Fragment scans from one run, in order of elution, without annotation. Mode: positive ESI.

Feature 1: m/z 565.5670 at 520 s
281.2943,0.108
282.2784,0.790
283.2817,0.290
299.3033,0.093
309.3213,0.120
310.3130,1.000
311.3069,0.148
327.3375,0.171
562.8687,0.110
565.5718,0.501

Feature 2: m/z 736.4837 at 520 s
217.1050,0.220
305.2410,0.184
309.2779,0.547
732.4776,0.196
732.9844,0.192
733.4805,0.261
733.5402,0.216
733.9816,0.408
734.4963,0.417
736.4771,1.000

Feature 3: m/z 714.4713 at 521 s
125.0610,0.139
265.2627,0.139
321.2224,0.115
710.9763,0.139
711.4562,0.145
711.5103,0.154
711.9781,0.184
712.4492,0.320
712.4973,0.130
714.4748,1.000

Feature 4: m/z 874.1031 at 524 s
215.1257,0.120
309.2796,0.238
790.5272,0.141
870.0730,0.435
870.5752,0.253
871.0726,0.269
871.5514,0.201
871.6389,0.356
872.5619,0.172
874.1031,1.000

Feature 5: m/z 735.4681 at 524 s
149.1312,0.254
227.1981,0.265
309.2755,0.364
731.4755,0.208
731.5734,0.261
732.4893,0.424
732.5562,0.216
733.4858,0.515
733.5535,0.258
735.4785,1.000

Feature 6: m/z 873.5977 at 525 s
788.4838,0.066
858.1847,0.074
869.5746,0.292
870.0691,0.417
870.5708,0.363
870.6531,0.056
871.0685,0.130
871.5547,0.146
871.6193,0.272
873.6019,1.000

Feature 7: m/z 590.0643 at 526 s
175.1209,0.132
317.1751,0.117
586.9033,0.161
587.2934,0.108
587.4099,0.281
587.5504,1.000
587.7037,0.113
588.3977,0.245
588.5293,0.309
590.0641,0.628

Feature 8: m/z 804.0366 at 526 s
309.2796,0.048
310.2768,0.032
601.3893,0.038
800.0354,0.036
800.1461,0.041
800.5626,0.063
801.0403,0.048
801.5720,1.000
802.0224,0.130
804.0327,0.259

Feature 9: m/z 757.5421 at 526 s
184.0701,0.044
283.2697,0.039
301.2122,0.044
309.2800,0.062
754.5511,0.051
755.0159,0.065
755.4740,0.066
755.5127,0.061
755.5560,0.070
757.5428,1.000

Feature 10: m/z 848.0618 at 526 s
146.1098,0.160
262.1955,0.143
307.2623,0.370
309.2758,0.246
844.5775,0.443
845.0847,0.397
845.6013,0.914
846.0357,0.276
846.5413,0.454
848.0628,1.000

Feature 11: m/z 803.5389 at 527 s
309.2836,0.101
310.2851,0.061
325.2251,0.057
722.4605,0.064
799.5273,0.073
800.0091,0.067
800.5327,0.072
801.5726,1.000
802.0162,0.241
803.5347,0.475

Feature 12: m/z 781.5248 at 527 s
307.2631,0.200
309.2802,0.385
310.2813,0.221
778.0189,0.259
778.5012,0.254
779.4927,0.289
779.5499,0.235
779.5922,0.214
779.9969,0.520
781.5222,1.000

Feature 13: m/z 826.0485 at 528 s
89.0583,0.164
101.0614,0.141
309.2845,0.296
822.5191,0.280
822.9924,0.155
823.5583,0.291
823.6191,0.128
824.0370,0.365
824.5360,0.419
826.0447,1.000

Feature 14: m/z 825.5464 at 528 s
101.0593,0.140
309.2758,0.261
744.4880,0.130
821.5312,0.146
821.6188,0.146
823.0374,0.158
823.5022,0.139
823.5507,0.159
824.0306,0.130
825.5396,1.000

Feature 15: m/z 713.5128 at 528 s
135.0802,0.093
173.1313,0.095
309.2814,0.121
311.2948,0.102
437.2687,0.104
710.6224,0.100
710.9782,0.136
711.5138,0.113
711.9645,0.165
713.5202,1.000

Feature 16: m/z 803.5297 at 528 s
175.1460,0.092
201.1172,0.094
307.2657,0.167
309.2701,0.265
323.2554,0.114
799.5626,0.104
801.0334,0.181
801.5187,0.358
801.5683,0.733
803.5347,1.000

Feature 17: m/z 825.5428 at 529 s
101.0631,0.082
283.2680,0.053
307.2699,0.120
309.2749,0.067
364.2491,0.057
822.0290,0.160
822.5985,0.063
823.0314,0.156
823.5370,0.165
825.5466,1.000

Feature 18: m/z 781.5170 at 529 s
307.2611,0.154
309.2799,0.221
481.2620,0.110
714.4297,0.110
778.5247,0.111
778.5642,0.157
779.0000,0.118
779.5046,0.302
780.0110,0.247
781.5246,1.000

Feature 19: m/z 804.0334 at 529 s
307.2635,0.132
309.2779,0.314
321.2462,0.080
635.4647,0.079
783.5467,0.091
800.5364,0.162
801.5260,0.300
802.0085,0.180
802.5203,0.246
804.0327,1.000

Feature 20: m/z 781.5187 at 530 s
307.2618,0.080
309.2793,0.206
777.4957,0.060
777.5950,0.070
778.5042,0.089
779.0209,0.095
779.5059,0.125
779.5428,0.113
779.9995,0.150
781.5143,1.000

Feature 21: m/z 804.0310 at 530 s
307.2631,0.191
309.2790,0.311
310.2762,0.112
800.5330,0.247
801.0193,0.212
801.0615,0.143
801.5538,0.398
802.1889,0.137
802.5287,0.591
804.0308,1.000

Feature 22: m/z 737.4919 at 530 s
227.1978,0.166
283.2610,0.172
299.0655,0.255
307.2568,0.140
309.2798,0.446
734.4636,0.200
734.9810,0.161
735.4838,0.469
735.9836,0.264
737.4935,1.000

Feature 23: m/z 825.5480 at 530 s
307.2697,0.089
309.2793,0.239
311.2939,0.102
744.4850,0.098
822.0253,0.104
822.5478,0.112
823.0212,0.106
823.5323,0.323
824.0409,0.124
825.5438,1.000

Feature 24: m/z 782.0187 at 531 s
307.2603,0.094
309.2811,0.110
310.2788,0.069
778.5049,0.086
779.0391,0.063
779.5171,0.082
779.5781,0.094
780.0068,0.070
780.5074,0.302
782.0165,1.000

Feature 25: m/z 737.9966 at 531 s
262.2512,0.132
283.2621,0.096
307.2606,0.117
309.2789,0.322
724.5709,0.136
734.9655,0.100
735.4788,0.515
735.9775,0.351
736.4914,0.243
737.9925,1.000

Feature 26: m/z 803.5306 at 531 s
307.2662,0.071
309.2799,0.176
311.2925,0.067
715.9775,0.055
799.5455,0.087
800.5198,0.132
801.0056,0.071
801.5287,0.168
801.9515,0.055
803.5318,1.000

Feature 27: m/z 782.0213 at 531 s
307.2660,0.100
309.2752,0.209
310.2767,0.061
778.4927,0.086
779.0390,0.156
779.5206,0.146
779.5872,0.079
780.0249,0.069
780.5175,0.284
782.0185,1.000

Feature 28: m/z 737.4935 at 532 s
133.0877,0.138
262.2517,0.128
307.2631,0.172
309.2800,0.301
310.2795,0.118
717.4963,0.086
734.4400,0.104
735.4826,0.443
735.9661,0.345
737.4890,1.000

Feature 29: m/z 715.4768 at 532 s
307.2643,0.166
309.2748,0.249
432.2867,0.122
697.9561,0.114
712.4774,0.176
713.3672,0.117
713.4651,0.487
713.5178,0.774
713.9659,0.528
715.4755,1.000

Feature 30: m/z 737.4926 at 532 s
133.0868,0.086
307.2602,0.134
308.2590,0.070
309.2787,0.158
503.1111,0.066
733.9799,0.074
735.0340,0.078
735.4772,0.278
735.9799,0.171
737.4905,1.000

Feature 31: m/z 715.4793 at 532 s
283.2642,0.350
309.2801,0.718
310.2885,0.113
711.4932,0.136
712.1537,0.125
712.7987,0.202
713.4604,0.572
713.5156,0.466
713.9684,0.733
715.4746,1.000

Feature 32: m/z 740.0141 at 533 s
239.0945,0.079
262.2498,0.117
299.0552,0.056
307.2654,0.057
309.2769,0.135
736.4880,0.097
736.9860,0.145
737.4916,1.000
737.9948,0.781
738.4934,0.378

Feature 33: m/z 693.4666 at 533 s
157.1015,0.172
173.0806,0.111
263.2328,0.224
309.2800,0.353
310.2792,0.271
676.6719,0.140
691.4472,0.198
691.5030,0.227
691.9507,0.207
693.4667,1.000

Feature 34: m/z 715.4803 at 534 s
85.0625,0.059
307.2622,0.189
309.2793,0.184
310.2835,0.070
712.4499,0.086
712.5014,0.057
713.4734,0.191
713.5200,0.241
713.9676,0.153
715.4798,1.000

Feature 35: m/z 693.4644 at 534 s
117.0928,0.073
283.2682,0.073
309.2781,0.118
690.4457,0.167
690.5256,0.082
691.4128,0.080
691.4586,0.210
691.5477,0.112
691.9484,0.153
693.4651,1.000

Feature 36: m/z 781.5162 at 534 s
309.2785,0.183
323.2555,0.131
778.0314,0.158
778.4908,0.066
778.5196,0.064
779.0349,0.064
779.4987,0.100
779.5425,0.090
780.0050,0.069
781.5193,1.000

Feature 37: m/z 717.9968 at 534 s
307.2599,0.089
309.2758,0.090
714.4550,0.080
714.4754,0.091
714.5161,0.166
714.9704,0.122
715.4804,1.000
715.5320,0.607
715.9807,0.896
716.4832,0.574

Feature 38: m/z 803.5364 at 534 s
309.2755,0.116
311.2957,0.067
323.2735,0.062
324.2635,0.080
715.4884,0.069
799.5379,0.084
801.0350,0.095
801.5294,0.128
801.6193,0.092
803.5324,1.000

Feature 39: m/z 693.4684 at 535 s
263.2409,0.065
283.2579,0.071
307.2621,0.118
309.2825,0.190
323.2606,0.083
690.5032,0.077
690.9464,0.076
691.4588,0.253
691.9513,0.208
693.4651,1.000

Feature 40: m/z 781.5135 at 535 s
133.0835,0.053
307.2651,0.052
309.2791,0.175
777.5172,0.095
777.6093,0.053
778.5441,0.094
779.5206,0.094
779.5897,0.063
780.0060,0.078
781.5142,1.000

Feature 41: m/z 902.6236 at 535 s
175.1429,0.149
309.2783,0.138
898.6006,0.126
899.5028,0.132
899.5865,0.281
899.6469,0.278
900.5764,0.183
900.6678,0.195
901.0848,0.221
902.6248,1.000

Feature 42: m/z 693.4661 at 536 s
177.1123,0.050
283.2572,0.076
307.2625,0.118
308.2700,0.070
309.2781,0.163
659.1044,0.051
690.4468,0.080
691.4741,0.123
691.9560,0.168
693.4663,1.000

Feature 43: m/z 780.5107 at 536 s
133.0834,0.104
307.2564,0.128
309.2791,0.331
776.5128,0.124
777.5282,0.305
777.6002,0.186
778.0044,0.102
778.0430,0.114
778.5283,0.174
780.5111,1.000

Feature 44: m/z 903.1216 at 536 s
309.2807,0.086
310.2732,0.122
349.2304,0.077
736.9778,0.096
782.0121,0.080
824.5237,0.094
899.6290,0.140
900.6481,0.135
901.6172,0.246
903.1266,1.000

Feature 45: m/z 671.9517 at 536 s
177.1088,0.211
307.2654,0.316
309.2714,0.275
399.8842,0.240
668.4565,0.321
668.6481,0.234
669.4308,0.333
669.4753,0.380
670.4379,0.246
671.9573,1.000

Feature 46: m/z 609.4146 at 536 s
176.7899,0.142
181.0858,0.108
243.1949,0.132
283.2624,0.108
326.3051,0.095
588.5283,0.206
589.5446,0.200
606.4277,0.163
607.4482,0.111
609.4084,1.000

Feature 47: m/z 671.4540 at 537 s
263.2475,0.050
307.2702,0.127
308.2672,0.055
309.2805,0.137
668.9532,0.086
669.4368,0.193
669.4745,0.183
669.6630,0.088
669.9444,0.111
671.4570,1.000

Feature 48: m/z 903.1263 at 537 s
309.2837,0.096
737.9924,0.109
824.5286,0.136
899.5914,0.154
900.0750,0.137
900.5871,0.109
900.6296,0.141
901.0830,0.183
901.6060,0.443
903.1230,1.000

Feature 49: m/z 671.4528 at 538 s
309.2776,0.101
310.2790,0.060
391.2325,0.048
411.3634,0.057
649.4611,0.057
668.6645,0.055
668.9273,0.068
669.4426,0.168
669.9379,0.102
671.4529,1.000

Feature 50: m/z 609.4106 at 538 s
157.0978,0.128
233.1770,0.119
247.8306,0.119
256.0457,0.150
302.2050,0.119
368.3563,0.131
513.9850,0.119
588.5368,0.122
607.4456,0.138
609.4138,1.000

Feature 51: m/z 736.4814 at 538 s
307.2578,0.115
308.2714,0.122
309.2800,0.486
310.2632,0.104
323.2609,0.122
733.4708,0.158
733.5590,0.153
733.9882,0.130
734.5074,0.219
736.4804,1.000

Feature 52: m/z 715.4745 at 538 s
307.2650,0.121
309.2811,0.143
491.8346,0.044
695.4743,0.040
712.9164,0.052
712.9865,0.053
713.4577,0.103
713.5580,0.050
713.9659,0.042
715.4784,1.000

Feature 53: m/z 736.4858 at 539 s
145.1041,0.145
149.1375,0.142
309.2758,0.230
323.2566,0.330
695.4731,0.220
725.4951,0.163
732.9837,0.305
733.4752,0.206
734.5061,0.223
736.4944,1.000

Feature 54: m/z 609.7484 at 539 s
145.0895,0.055
151.0813,0.071
237.1605,0.062
417.2997,0.073
576.5660,0.059
589.5587,0.106
599.4384,0.057
607.3376,0.064
607.3974,0.091
609.7471,1.000

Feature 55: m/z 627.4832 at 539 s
228.9221,0.080
415.9685,0.087
541.9983,0.154
588.5318,0.128
588.8757,0.086
624.0320,1.000
624.9031,0.078
625.0355,0.154
625.4642,0.182
627.4814,0.463

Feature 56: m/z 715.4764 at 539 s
89.0573,0.044
177.1055,0.046
307.2572,0.069
309.2758,0.136
323.2483,0.043
712.4675,0.057
712.9747,0.088
713.4510,0.087
713.4973,0.089
715.4789,1.000

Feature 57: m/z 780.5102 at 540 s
175.1310,0.131
309.2789,0.227
692.9489,0.105
698.4396,0.118
776.5814,0.137
777.5341,0.407
777.9938,0.177
778.0354,0.233
778.5148,0.235
780.5090,1.000

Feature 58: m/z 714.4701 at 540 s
115.1142,0.104
177.1075,0.111
309.2758,0.165
311.2930,0.154
323.2610,0.086
425.1320,0.094
440.3414,0.094
711.5242,0.243
712.5057,0.240
714.4720,1.000

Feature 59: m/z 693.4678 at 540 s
97.1017,0.063
135.1136,0.048
263.2340,0.050
307.2611,0.084
308.2673,0.040
309.2754,0.038
310.2781,0.054
358.8159,0.045
691.4655,0.129
693.4647,1.000

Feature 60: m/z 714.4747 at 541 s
214.1539,0.100
257.2495,0.073
307.2613,0.066
309.2824,0.248
323.2519,0.077
711.4465,0.111
711.5172,0.090
711.9932,0.097
712.4362,0.131
714.4745,1.000

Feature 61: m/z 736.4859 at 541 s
309.2732,0.167
311.2850,0.096
323.2582,0.196
695.7295,0.083
732.4141,0.085
733.4660,0.083
733.5477,0.083
734.4818,0.156
734.9835,0.109
736.4862,1.000

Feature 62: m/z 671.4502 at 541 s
89.0600,0.119
279.2303,0.102
307.2549,0.114
309.2831,0.097
661.6075,0.151
668.4945,0.143
669.4597,0.143
669.5125,0.153
669.6582,0.134
671.4533,1.000

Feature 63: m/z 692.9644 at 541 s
215.1442,0.105
309.2784,0.513
310.2843,0.205
551.3630,0.113
689.4828,0.179
689.9637,0.158
690.3612,0.137
690.4740,0.163
690.9511,0.132
692.9645,1.000

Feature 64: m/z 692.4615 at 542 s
127.0820,0.077
297.2828,0.077
307.2782,0.077
308.2754,0.080
323.2582,0.091
417.2940,0.124
689.4725,0.112
689.5136,0.077
689.9892,0.101
692.4515,1.000

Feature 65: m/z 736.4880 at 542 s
215.9735,0.079
309.2757,0.087
415.2656,0.078
617.4019,0.087
732.4318,0.079
732.5632,0.078
733.1855,0.083
734.1413,0.081
734.4913,0.198
736.4812,1.000

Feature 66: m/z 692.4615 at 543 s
190.9015,0.172
197.1189,0.109
309.2768,0.279
341.2717,0.101
358.8185,0.121
689.4882,0.193
690.4285,0.221
690.5087,0.115
690.9596,0.098
692.4627,1.000

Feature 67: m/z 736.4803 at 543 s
142.0816,0.121
183.1313,0.150
225.0586,0.127
309.2809,0.147
676.4513,0.114
733.7863,0.107
734.3599,0.104
734.4692,0.205
734.5213,0.130
736.4807,1.000

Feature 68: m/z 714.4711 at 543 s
117.0896,0.115
214.1513,0.099
243.1740,0.099
309.2774,0.117
371.2687,0.094
711.4300,0.120
711.5358,0.107
711.9992,0.104
712.7940,0.130
714.4753,1.000

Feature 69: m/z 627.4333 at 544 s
96.0967,0.079
190.9033,0.091
287.9429,0.110
457.9977,0.083
542.0175,0.136
624.0331,1.000
624.4449,0.091
624.4780,0.119
625.0527,0.200
625.3091,0.134

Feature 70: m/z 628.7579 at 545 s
119.0846,0.212
123.0392,0.160
203.0535,0.184
269.1333,0.165
589.9714,0.151
625.3804,0.203
625.4300,0.208
626.4269,0.477
626.9034,0.160
628.7570,1.000

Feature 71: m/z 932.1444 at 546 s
310.2788,0.102
838.7709,0.118
844.5588,0.108
845.0511,0.105
848.5701,0.159
852.5795,0.113
929.0706,0.118
929.6805,0.285
930.6293,0.355
932.1476,1.000

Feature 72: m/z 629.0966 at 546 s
108.0851,0.127
190.9022,0.116
247.8272,0.127
409.7747,0.120
610.5924,0.123
626.4030,0.173
626.4562,0.113
626.9221,0.331
627.4272,0.144
629.0921,1.000

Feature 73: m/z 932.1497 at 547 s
765.4729,0.089
841.5660,0.073
848.0475,0.073
927.6378,0.078
928.6102,0.096
929.5928,0.082
929.6354,0.069
929.6936,0.121
930.6490,0.209
932.1486,1.000

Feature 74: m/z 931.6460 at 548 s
307.2585,0.055
309.2761,0.066
311.2948,0.068
771.0007,0.052
832.5525,0.055
843.5195,0.055
849.0620,0.138
928.6869,0.079
929.5906,0.051
931.6431,1.000

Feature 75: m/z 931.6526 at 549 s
825.5177,0.074
847.5589,0.074
848.5610,0.123
849.0632,0.111
909.9950,0.074
922.6013,0.073
927.5861,0.127
927.6506,0.074
929.6751,0.163
931.6436,1.000

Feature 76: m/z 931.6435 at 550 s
201.0377,0.076
309.2668,0.081
309.2901,0.094
844.0530,0.068
847.5477,0.098
848.0513,0.105
927.5861,0.068
927.7105,0.074
929.6270,0.218
931.6432,1.000

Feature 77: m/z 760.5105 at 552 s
309.2766,0.709
311.2969,0.278
349.1952,0.245
756.4979,0.391
757.0106,0.656
757.5177,0.411
758.0151,0.464
758.5021,0.815
759.0024,0.371
760.5105,1.000

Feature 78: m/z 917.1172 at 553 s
545.9702,0.198
803.5336,0.180
912.6888,0.198
913.6301,0.295
913.6960,0.189
914.0929,0.221
914.5978,0.180
915.1157,0.258
915.5875,0.184
917.1181,1.000

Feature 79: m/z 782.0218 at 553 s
97.0496,0.144
309.2770,0.327
311.2982,0.177
623.7727,0.147
778.0125,0.144
778.4969,0.209
779.0198,0.222
779.5441,0.229
780.4996,0.281
782.0190,1.000

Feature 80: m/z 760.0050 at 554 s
307.2676,0.160
311.2827,0.185
756.5237,0.492
756.8126,0.171
756.9758,0.166
757.0333,0.270
757.1550,0.169
757.5002,0.292
757.9975,0.205
760.0007,1.000

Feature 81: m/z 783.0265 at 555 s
117.0931,0.140
195.1478,0.107
325.2733,0.107
779.0372,0.107
779.5420,0.127
779.5851,0.158
780.5247,0.206
781.0288,0.176
781.5106,1.000
783.0206,0.476

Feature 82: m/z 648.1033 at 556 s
81.0706,0.103
173.0732,0.189
221.7810,0.133
233.1783,0.133
554.8866,0.113
578.8136,0.120
644.4345,0.156
645.4706,0.179
645.8575,0.106
648.1071,1.000

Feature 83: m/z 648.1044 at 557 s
117.0850,0.078
157.1281,0.082
190.9025,0.094
233.1704,0.110
629.4322,0.092
644.4819,0.082
645.4371,0.125
645.9478,0.080
646.4180,0.159
648.1055,1.000

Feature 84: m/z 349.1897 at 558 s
207.0981,0.432
238.1062,0.409
273.0862,0.477
287.2042,0.432
306.0620,0.386
321.3136,0.591
326.9938,1.000
330.2548,0.818
347.1535,0.682

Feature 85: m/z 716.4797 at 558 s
83.0850,0.170
196.1322,0.170
307.2583,0.290
582.3073,0.180
704.4662,0.150
713.4727,0.205
713.5745,0.315
713.8024,0.150
714.8438,0.175
716.4872,1.000

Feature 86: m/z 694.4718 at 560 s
306.2758,0.271
311.2934,0.197
600.9020,0.207
626.3917,0.167
688.3698,0.167
690.9641,0.305
691.4890,0.532
692.1046,0.163
692.4615,0.360
694.4785,1.000

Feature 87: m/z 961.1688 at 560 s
759.3307,0.118
794.5484,0.134
879.0660,0.110
956.6555,0.094
957.1365,0.110
958.1335,0.120
958.1631,0.134
958.6505,0.262
959.6253,0.198
961.1674,1.000

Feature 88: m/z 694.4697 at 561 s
190.9028,0.120
307.2584,0.085
380.7764,0.068
679.4702,0.088
690.2415,0.075
691.4562,0.080
691.7078,0.069
692.4388,0.109
692.5233,0.130
694.4669,1.000

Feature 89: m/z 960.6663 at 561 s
150.1221,0.086
244.1578,0.109
293.1955,0.086
881.3210,0.101
954.4984,0.086
956.6947,0.098
956.9387,0.104
958.7128,0.096
959.1417,0.096
960.6658,1.000

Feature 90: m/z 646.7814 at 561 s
95.0827,0.451
99.0808,0.408
125.0904,0.408
175.1319,0.619
206.1407,0.437
309.2735,0.549
642.8799,0.479
643.9603,0.422
644.3171,0.690
644.4197,1.000

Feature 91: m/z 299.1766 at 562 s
113.0935,0.600
133.0782,0.600
139.0882,0.625
207.0963,0.425
207.1389,0.875
208.1772,0.500
241.1072,0.725
283.1744,1.000
284.0588,0.700
297.1492,0.900

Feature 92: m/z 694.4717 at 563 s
190.9025,0.141
191.1801,0.110
244.1670,0.129
263.2311,0.121
691.4474,0.171
691.5058,0.222
691.7864,0.214
692.4120,0.160
692.5009,0.132
694.4757,1.000

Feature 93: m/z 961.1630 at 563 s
293.2134,0.125
325.2704,0.211
521.7818,0.141
698.8918,0.129
894.1223,0.125
957.6020,0.168
957.6555,0.238
958.6335,0.246
959.1326,0.230
961.1628,1.000

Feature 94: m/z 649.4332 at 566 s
108.0845,0.203
204.1571,0.178
233.1646,0.203
342.1704,0.208
553.3651,0.178
563.3809,0.193
612.9171,0.178
647.3616,0.340
647.4367,0.497
649.4370,1.000

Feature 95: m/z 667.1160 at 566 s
175.1189,0.193
181.0760,0.179
287.1820,0.179
467.2988,0.248
607.3967,0.165
663.9636,0.193
664.4331,0.179
665.3331,0.211
665.4830,0.381
667.1183,1.000

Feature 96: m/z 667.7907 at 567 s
195.8013,0.113
244.1665,0.136
251.1331,0.113
253.1054,0.109
264.2588,0.109
648.1024,0.116
665.1226,0.166
665.4433,0.222
666.2086,0.430
667.7914,1.000

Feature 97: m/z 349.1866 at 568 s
181.0632,0.954
193.0815,0.909
236.0926,0.954
289.2124,0.772
303.1883,0.954
322.9140,1.000
332.2448,0.772
347.1257,0.818
347.2918,0.954

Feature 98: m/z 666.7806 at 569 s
186.1244,0.259
267.1467,0.245
302.2031,0.309
342.7190,0.245
619.9142,0.259
663.4773,0.381
664.3456,0.259
664.4094,0.295
664.4712,0.266
666.7894,1.000

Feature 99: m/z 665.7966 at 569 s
156.0973,0.398
176.7998,0.458
214.1401,0.663
327.0837,0.422
400.9013,0.494
438.2903,0.410
551.3275,0.422
663.4163,0.590
663.4681,1.000
663.9682,0.590

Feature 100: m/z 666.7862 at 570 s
258.1349,0.636
267.1710,0.909
305.2195,0.705
335.2479,0.886
384.2642,0.682
443.2883,0.818
648.4458,0.682
663.4600,0.864
663.9536,0.818
664.4540,1.000

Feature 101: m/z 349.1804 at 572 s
110.9592,0.387
151.0947,0.387
152.1547,0.546
177.1119,0.591
181.0506,0.568
207.0994,1.000
254.8987,0.546
335.2782,0.568
347.1678,0.818
347.2979,0.387

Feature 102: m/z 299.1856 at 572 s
107.0828,0.619
140.0241,0.500
162.9795,0.595
189.1014,0.691
217.0948,0.524
237.9987,0.524
253.1661,1.000
283.1960,0.524
284.0620,0.809
285.0708,0.643

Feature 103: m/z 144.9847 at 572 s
99.0499,0.043
117.0667,0.050
121.9653,1.000
123.9650,0.055
131.9605,0.381
144.9832,0.197

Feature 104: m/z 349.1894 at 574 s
180.8731,0.405
193.0527,0.524
281.2967,0.548
289.1337,0.548
291.1601,0.405
292.2045,0.381
296.7536,0.571
301.1046,0.596
347.1817,1.000
347.2522,0.452

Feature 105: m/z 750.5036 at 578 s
215.1251,0.105
217.1031,0.094
259.1442,0.118
265.8287,0.075
490.3459,0.075
491.2200,0.134
747.4768,0.124
747.5405,0.091
748.4788,0.110
750.5059,1.000

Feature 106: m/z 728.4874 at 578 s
309.2865,0.140
557.0161,0.107
673.1010,0.117
685.4332,0.205
725.1044,0.107
725.4846,0.231
726.0016,0.127
726.4835,0.172
726.5336,0.455
728.4852,1.000

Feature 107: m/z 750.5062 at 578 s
101.0935,0.065
264.1995,0.073
281.0435,0.068
285.0378,0.078
287.8239,0.073
305.8679,0.068
747.5099,0.068
748.0080,0.145
748.7553,0.075
750.4951,1.000

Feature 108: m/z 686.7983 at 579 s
309.2739,0.140
325.1701,0.115
327.1890,0.103
505.3690,0.134
577.0793,0.100
583.9055,0.134
621.4159,0.106
684.4666,0.312
684.9962,0.156
686.8016,1.000

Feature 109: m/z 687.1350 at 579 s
195.1001,0.068
235.1568,0.065
243.1658,0.060
377.2452,0.075
561.3785,0.053
683.4498,0.081
684.4709,0.321
684.9627,0.128
685.4512,0.258
687.1358,1.000

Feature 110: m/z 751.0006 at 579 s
80.9486,0.195
189.9949,0.166
243.1788,0.177
246.1155,0.207
537.2958,0.172
747.4572,0.201
748.4650,0.243
749.0109,0.177
749.1116,0.172
750.9987,1.000

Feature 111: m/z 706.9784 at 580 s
115.0764,0.408
305.8743,0.269
307.2644,0.331
337.2273,0.354
407.2494,0.277
682.0723,0.262
703.5128,0.654
704.0256,0.362
704.5145,0.677
706.9747,1.000

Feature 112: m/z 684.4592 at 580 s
109.1017,0.179
215.1469,0.196
320.2459,0.179
353.1919,0.239
487.0674,0.245
628.7887,0.201
679.4643,0.326
680.9597,0.299
682.4510,0.201
684.4639,1.000

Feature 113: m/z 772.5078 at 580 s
205.1208,0.136
565.9213,0.202
684.4679,0.147
734.7195,0.154
769.5244,0.162
769.5571,0.136
769.6024,0.143
770.5443,0.279
770.6245,0.154
772.5075,1.000

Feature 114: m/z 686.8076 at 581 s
81.0341,0.090
156.0946,0.081
186.1242,0.112
244.1686,0.071
272.1781,0.081
683.5202,0.076
684.4656,0.451
684.5432,0.099
684.9644,0.640
686.8009,1.000

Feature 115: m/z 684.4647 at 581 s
177.1196,0.255
307.2599,0.311
657.7227,0.248
670.3275,0.236
680.9736,0.342
681.4630,0.348
681.9794,0.428
682.5396,0.255
682.9274,0.280
684.4626,1.000

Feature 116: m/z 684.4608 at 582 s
81.0318,0.366
307.2640,0.232
335.2982,0.219
635.6107,0.213
679.4589,0.329
681.0121,0.244
681.3710,0.311
681.4798,0.293
682.4222,0.226
684.4563,1.000

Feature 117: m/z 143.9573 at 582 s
114.9485,0.100
115.9655,0.047
121.9655,1.000
122.9690,0.086
126.1299,0.100
131.9624,0.184

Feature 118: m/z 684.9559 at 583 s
291.2236,0.255
311.3026,0.217
320.2228,0.223
350.2224,0.204
358.9024,0.204
389.2418,0.318
681.9547,0.204
682.2494,0.210
682.9799,0.306
684.9606,1.000
